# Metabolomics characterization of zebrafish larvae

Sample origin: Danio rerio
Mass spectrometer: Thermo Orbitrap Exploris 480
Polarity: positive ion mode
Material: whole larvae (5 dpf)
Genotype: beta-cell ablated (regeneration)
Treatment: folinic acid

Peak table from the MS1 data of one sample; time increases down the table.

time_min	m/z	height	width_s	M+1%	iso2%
7.48	201.033	1.7e5	4	-	-
7.48	213.025	1.7e5	5	-	-
7.48	332.193	1.7e5	4	-	-
7.48	94.045	1.7e5	15	-	-
7.48	314.171	1.4e5	4	-	-
7.48	133.059	1.3e5	3	-	-
7.48	586.018	1.3e5	5	-	-
7.48	152.049	1.2e5	4	-	-
7.48	82.537	1.1e5	5	-	-
7.48	86.063	1.1e5	10	-	-
7.48	360.080	1.0e5	6	-	-
7.48	377.191	8.2e4	5	-	-
7.48	99.092	8.2e4	36	-	-
7.49	447.068	3.8e5	4	-	-
7.49	320.108	3.7e5	3	-	-
7.49	307.083	2.8e5	3	-	-
7.49	313.596	1.8e5	3	-	-
7.49	319.607	1.7e5	3	-	-
7.49	544.991	1.6e5	5	-	-
7.49	653.225	1.5e5	5	-	-
7.49	199.999	1.1e5	7	-	-
7.49	334.150	1.1e5	4	-	-
7.49	294.181	9.9e4	5	-	-
7.49	270.120	8.2e4	4	-	-
7.51	637.203	7.9e5	4	-	-
7.51	641.206	6.7e5	4	-	-
7.51	625.181	6.6e5	4	-	-
7.51	214.099	4.7e5	7	-	-
7.51	271.104	4.7e5	6	13	-
7.51	640.204	3.6e5	4	-	-
7.51	183.061	3.4e5	13	-	-
7.51	888.457	2.6e5	3	-	-
7.51	124.024	2.2e5	13	-	-
7.51	350.085	1.9e5	4	-	-
7.51	636.199	1.9e5	5	-	-
7.51	354.092	1.7e5	4	-	-
7.51	257.054	1.3e5	6	-	-
7.51	624.178	1.3e5	4	-	-
7.51	356.105	1.1e5	4	-	-
7.51	661.186	9.3e4	3	-	-
7.51	333.140	9.1e4	5	-	-
7.51	579.183	8.3e4	4	-	-
7.51	669.079	8.1e4	4	-	-
7.52	93.059	4.2e5	7	-	-
7.52	142.035	2.9e5	13	-	-
7.52	572.001	1.1e5	5	59	-
7.52	376.146	9.1e4	3	-	-
7.52	255.035	8.8e4	4	-	-
7.52	480.018	8.7e4	6	-	-
7.52	333.058	8.2e4	4	-	-
7.53	887.840	5.4e5	3	-	-
7.53	888.147	5.0e5	6	-	-
7.53	249.156	4.1e5	6	-	-
7.53	349.136	2.2e5	4	-	-
7.53	770.278	1.7e5	3	-	-
7.53	482.150	1.3e5	3	-	-
7.53	888.531	1.3e5	4	-	-
7.53	494.997	1.3e5	3	-	-
7.53	578.030	1.1e5	3	-	-
7.53	585.048	1.0e5	4	-	-
7.53	319.125	1.0e5	5	-	-
7.53	158.012	9.3e4	18	-	-
7.53	251.028	8.9e4	5	-	-
7.53	695.129	8.7e4	5	-	-
7.53	93.065	8.7e4	6	-	-
7.53	757.254	8.1e4	3	-	-
7.53	112.076	8.0e4	9	-	-
7.53	462.133	8.0e4	8	-	-
7.54	888.070	7.3e5	3	-	-
7.54	887.993	6.4e5	5	-	-
7.54	495.999	5.7e5	5	-	-
7.54	887.916	5.0e5	5	-	-
7.54	168.103	4.8e5	5	-	-
7.54	367.150	4.3e5	5	22	-
7.54	170.033	3.8e5	5	-	-
7.54	335.095	3.5e5	5	-	-
7.54	191.066	3.3e5	4	-	-
7.54	887.763	2.9e5	3	-	-
7.54	163.110	2.2e5	6	-	-
7.54	639.073	2.0e5	4	-	-
7.54	352.122	1.8e5	5	-	-
7.54	158.096	1.8e5	105	-	-
7.54	233.132	1.5e5	12	-	-
7.54	574.024	1.2e5	3	-	-
7.54	306.177	1.1e5	5	-	-
7.54	264.143	9.7e4	3	-	-
7.54	888.611	9.1e4	5	-	-
7.54	322.070	9.0e4	3	-	-
7.54	168.109	8.9e4	4	-	-
7.54	167.100	8.1e4	5	-	-
7.54	589.055	8.0e4	3	-	-
7.55	81.045	8.0e5	18	-	-
7.55	132.072	5.8e5	5	-	-
7.55	502.003	3.6e5	6	-	-
7.55	513.027	3.6e5	6	-	-
7.55	132.069	2.2e5	7	-	-
7.55	214.067	1.9e5	5	-	-
7.55	358.113	1.8e5	5	-	-
7.55	136.048	9.0e4	5	-	-
7.55	558.996	8.3e4	4	-	-
7.55	132.090	8.1e4	5	-	-
7.56	484.976	7.1e5	5	10	-
7.56	154.059	5.0e5	5	-	-
7.56	323.075	4.5e5	14	14	-
7.56	888.301	4.1e5	5	-	-
7.56	181.028	3.3e5	13	-	-
7.56	140.002	2.6e5	13	-	-
7.56	887.685	1.3e5	3	-	-
7.56	184.094	1.2e5	3	-	-
7.57	888.224	4.9e5	6	-	-
7.57	167.048	2.9e5	15	-	-
7.57	376.183	1.4e5	3	-	-
7.58	162.119	5.1e5	6	-	-
7.58	483.992	4.1e5	6	-	-
7.58	496.014	3.6e5	5	-	-
7.58	144.102	2.9e5	6	-	-
7.58	888.378	2.6e5	7	-	-
7.58	118.061	2.1e5	5	-	-
7.58	156.042	1.5e5	7	-	-
7.58	197.090	9.8e4	6	-	-
7.58	200.068	8.1e4	5	-	-
7.60	86.060	4.7e5	2	-	-
7.60	488.235	2.8e5	5	30	-
7.60	148.097	1.1e5	11	-	-
7.60	649.023	1.1e5	6	-	-
7.60	495.012	8.6e4	3	-	-
7.61	283.045	4.2e5	5	-	-
7.61	515.329	2.3e5	5	-	-
7.61	207.053	1.0e5	10	-	-
7.61	204.124	9.5e4	5	-	-
7.61	199.108	8.8e4	4	-	-
7.62	197.129	5.6e5	5	-	-
7.62	291.130	3.9e5	4	-	-
7.62	164.008	2.2e5	6	-	-
7.62	118.123	1.8e5	11	-	-
7.62	534.173	1.3e5	5	-	-
7.62	230.089	1.3e5	4	-	-
7.62	217.118	1.2e5	5	-	-
7.62	179.982	8.7e4	5	-	-
7.63	109.081	6.5e5	4	-	-
7.63	228.143	4.7e5	5	16	-
7.63	523.998	4.6e5	6	15	-
7.63	231.170	3.0e5	5	-	-
7.63	187.108	2.9e5	7	-	-
7.63	152.071	1.8e5	5	-	-
7.63	514.299	1.1e5	5	41	-
7.63	78.067	1.1e5	10	-	-
7.63	129.066	1.0e5	6	-	-
7.63	217.155	1.0e5	8	-	-
7.63	237.012	8.9e4	5	-	-
7.63	196.125	8.8e4	4	-	-
7.63	244.130	8.7e4	11	-	-
7.63	265.043	8.3e4	3	-	-
7.64	389.180	4.4e5	4	-	-
7.64	79.043	4.1e5	5	-	-
7.64	332.145	4.1e5	5	-	-
7.64	539.017	3.3e5	6	-	-
7.64	125.000	2.0e5	6	-	-
7.64	385.220	1.6e5	5	-	-
7.64	227.139	1.5e5	8	-	-
7.64	243.109	1.2e5	10	-	-
7.64	316.163	1.2e5	4	-	-
7.64	538.014	1.0e5	4	-	-
7.64	199.001	1.0e5	16	-	-
7.64	424.192	1.0e5	5	-	-
7.64	340.100	9.9e4	4	-	-
7.64	158.118	9.8e4	7	-	-
7.64	180.103	8.9e4	5	-	-
7.65	84.044	5.0e5	2	-	-
7.65	85.076	3.8e5	5	-	-
7.65	166.115	3.5e5	5	-	-
7.65	166.102	3.1e5	5	-	-
7.65	391.183	2.9e5	5	-	-
7.65	336.087	9.3e4	3	-	-
7.65	419.188	8.2e4	5	-	-
7.66	181.106	3.4e5	5	-	-
7.66	454.135	2.8e5	4	-	-
7.66	115.087	1.6e5	18	-	-
7.66	459.146	1.4e5	3	-	-
7.66	183.128	1.4e5	5	-	-
7.66	270.110	1.3e5	4	-	-
7.66	218.114	1.2e5	5	-	-
7.66	204.129	8.7e4	5	-	-
7.66	105.068	8.0e4	7	-	-
7.67	520.157	7.6e5	5	-	-
7.67	252.144	5.6e5	9	11	-
7.67	189.123	3.7e5	6	-	-
7.67	507.132	2.2e5	4	-	-
7.67	177.087	2.0e5	5	-	-
7.67	296.091	1.4e5	4	-	-
7.67	519.154	1.0e5	5	-	-
7.67	294.145	9.4e4	3	-	-
7.69	114.066	6.4e5	5	-	-
7.69	176.128	4.4e5	6	-	-
7.69	261.102	2.1e5	7	-	-
7.69	199.144	1.5e5	7	-	-
7.69	104.107	1.4e5	9	-	-
7.69	171.076	1.3e5	5	-	-
7.69	425.266	1.1e5	5	-	-
7.69	366.214	1.1e5	5	-	-
